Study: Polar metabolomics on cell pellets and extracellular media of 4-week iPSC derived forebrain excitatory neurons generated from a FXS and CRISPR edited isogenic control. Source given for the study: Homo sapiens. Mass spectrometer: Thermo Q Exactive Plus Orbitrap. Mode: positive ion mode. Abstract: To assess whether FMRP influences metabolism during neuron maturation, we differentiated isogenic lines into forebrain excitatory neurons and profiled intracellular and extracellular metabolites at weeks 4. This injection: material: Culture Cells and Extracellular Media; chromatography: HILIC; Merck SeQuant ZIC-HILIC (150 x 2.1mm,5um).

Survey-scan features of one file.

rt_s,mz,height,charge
544,128.090,5.2e4,-
544,277.010,5.0e4,-
544,202.918,4.3e4,-
546,257.978,1.3e5,-
546,135.081,4.3e4,-
546,140.021,3.9e4,-
547,251.970,5.4e4,-
547,162.103,4.8e4,-
547,126.078,4.3e4,-
547,123.075,4.1e4,-
547,236.073,3.9e4,-
547,205.109,3.8e4,-
549,200.975,4.7e4,-
549,89.060,4.6e4,-
549,311.959,4.4e4,-
549,403.022,4.1e4,-
549,198.149,4.0e4,-
550,235.996,3.1e5,-
550,146.027,2.7e5,-
550,220.007,9.2e4,-
550,106.053,8.4e4,-
550,260.983,6.6e4,-
550,453.343,6.4e4,-
550,85.040,6.2e4,-
550,105.070,4.9e4,-
550,296.055,4.5e4,-
550,150.091,4.1e4,-
552,156.071,2.1e5,-
552,394.146,1.9e5,-
552,388.181,1.1e5,-
552,289.976,1.1e5,-
552,416.127,7.2e4,-
552,239.001,6.8e4,-
552,331.003,6.5e4,-
552,100.022,4.9e4,-
552,139.062,3.8e4,-
553,452.021,9.8e4,-
553,450.102,9.6e4,-
553,430.027,9.3e4,-
553,108.081,7.1e4,-
553,474.003,6.1e4,-
553,156.088,6.0e4,-
553,408.044,5.8e4,-
553,234.054,4.6e4,-
555,280.040,3.7e5,-
555,284.995,1.4e5,-
555,110.075,6.2e4,-
555,87.045,4.1e4,-
555,368.425,3.7e4,-
556,263.013,2.8e5,-
556,474.071,7.3e4,-
556,284.961,5.5e4,-
556,156.096,5.3e4,-
556,214.002,4.7e4,-
556,164.070,3.7e4,-
557,104.107,5.4e5,-
557,249.045,3.8e5,-
557,156.071,2.2e5,-
557,381.079,1.8e5,-
557,665.045,1.2e5,-
557,271.027,1.2e5,-
557,299.072,7.6e4,-
557,74.095,7.1e4,-
557,315.050,6.7e4,-
557,115.088,5.3e4,-
557,306.977,4.5e4,-
557,158.093,4.5e4,-
557,239.051,4.4e4,-
559,198.025,1.5e5,-
559,111.069,1.1e5,-
559,154.123,6.4e4,-
559,383.217,5.6e4,-
559,165.113,5.4e4,-
559,293.009,5.2e4,-
559,428.021,4.9e4,-
559,220.057,4.8e4,-
559,183.113,4.6e4,-
559,311.269,4.3e4,-
559,83.050,3.9e4,-
560,240.017,2.0e5,1
560,258.046,8.2e4,-
560,162.076,8.1e4,-
560,252.048,6.5e4,-
560,176.092,5.2e4,-
560,160.116,3.8e4,-
562,328.296,4.8e4,-
562,290.269,4.3e4,-
563,649.069,2.5e5,-
563,165.051,1.4e5,-
563,74.099,1.1e5,-
563,627.087,9.9e4,-
563,331.147,7.6e4,-
563,178.108,5.6e4,-
563,167.118,5.3e4,-
563,672.066,4.9e4,-
563,173.165,4.8e4,-
563,428.042,4.7e4,-
565,254.988,4.7e5,-
565,309.166,2.9e5,-
565,156.084,2.5e5,-
565,190.108,1.5e5,-
565,291.155,8.9e4,-
565,221.003,8.8e4,-
565,179.030,7.6e4,-
565,420.965,6.6e4,-
565,110.076,6.5e4,-
565,887.084,6.0e4,-
565,137.107,5.6e4,-
565,96.064,5.6e4,-
565,105.074,5.2e4,-
565,265.139,4.9e4,-
565,81.070,4.6e4,-
565,208.170,4.1e4,-
565,133.101,3.3e4,-
566,217.032,1.5e5,-
566,156.063,8.6e4,-
566,286.310,6.1e4,-
567,471.013,1.9e5,-
567,156.086,1.1e5,-
567,865.092,1.0e5,1
567,650.071,8.5e4,1
569,427.040,3.0e5,-
569,449.021,2.2e5,-
569,671.063,2.1e5,-
569,75.094,6.8e4,-
569,149.108,6.4e4,-
569,130.050,6.3e4,-
569,198.128,6.1e4,-
569,173.092,5.9e4,-
570,142.948,1.7e5,-
570,260.072,1.6e5,-
570,82.053,9.4e4,-
570,377.185,8.3e4,-
570,643.062,7.7e4,-
570,178.036,5.5e4,-
570,212.165,5.3e4,-
570,185.165,5.0e4,-
570,217.019,5.0e4,-
570,142.142,4.6e4,-
572,351.041,1.2e5,-
572,300.645,8.6e4,-
572,274.023,7.4e4,-
572,268.104,6.2e4,-
572,221.074,4.3e4,-
572,400.244,4.3e4,-
573,574.998,9.7e4,-
573,553.002,8.7e4,-
573,112.040,7.5e4,-
573,161.096,7.4e4,-
573,155.107,5.8e4,-
573,152.107,5.8e4,-
575,111.069,1.1e5,-
575,378.004,8.7e4,-
575,215.158,6.1e4,-
575,286.237,5.9e4,-
575,397.082,5.6e4,-
575,150.091,3.8e4,-
576,358.972,2.6e5,-
576,356.023,9.7e4,-
576,434.955,8.9e4,-
576,182.081,6.8e4,-
576,156.014,5.3e4,-
578,191.180,6.0e4,-
579,127.123,1.0e5,-
579,269.211,8.7e4,-
579,103.593,6.9e4,-
579,186.961,6.2e4,-
580,131.082,1.2e5,-
580,322.874,8.6e4,-
580,133.080,8.1e4,-
580,172.112,4.9e4,-
582,104.141,3.6e5,-
582,154.086,9.1e4,-
582,199.108,9.1e4,-
582,237.164,6.6e4,-
582,259.190,6.3e4,-
583,104.142,3.7e5,-
583,104.120,2.9e5,-
583,183.975,2.9e5,-
583,379.916,7.4e4,-
583,200.165,6.9e4,-
583,165.071,6.5e4,-
583,181.097,6.2e4,-
585,220.925,3.3e5,-
585,283.122,2.0e5,-
585,182.085,1.5e5,-
585,382.865,1.1e5,-
585,81.071,8.8e4,-
585,171.145,7.4e4,-
585,297.917,7.0e4,-
585,201.160,6.3e4,-
586,300.892,1.7e5,-
586,380.858,5.8e4,-
588,303.921,1.2e5,-
589,262.907,3.1e5,-
589,218.984,1.5e5,-
589,158.922,1.1e5,-
589,240.181,8.5e4,-
589,108.056,8.0e4,-
589,170.081,6.4e4,-
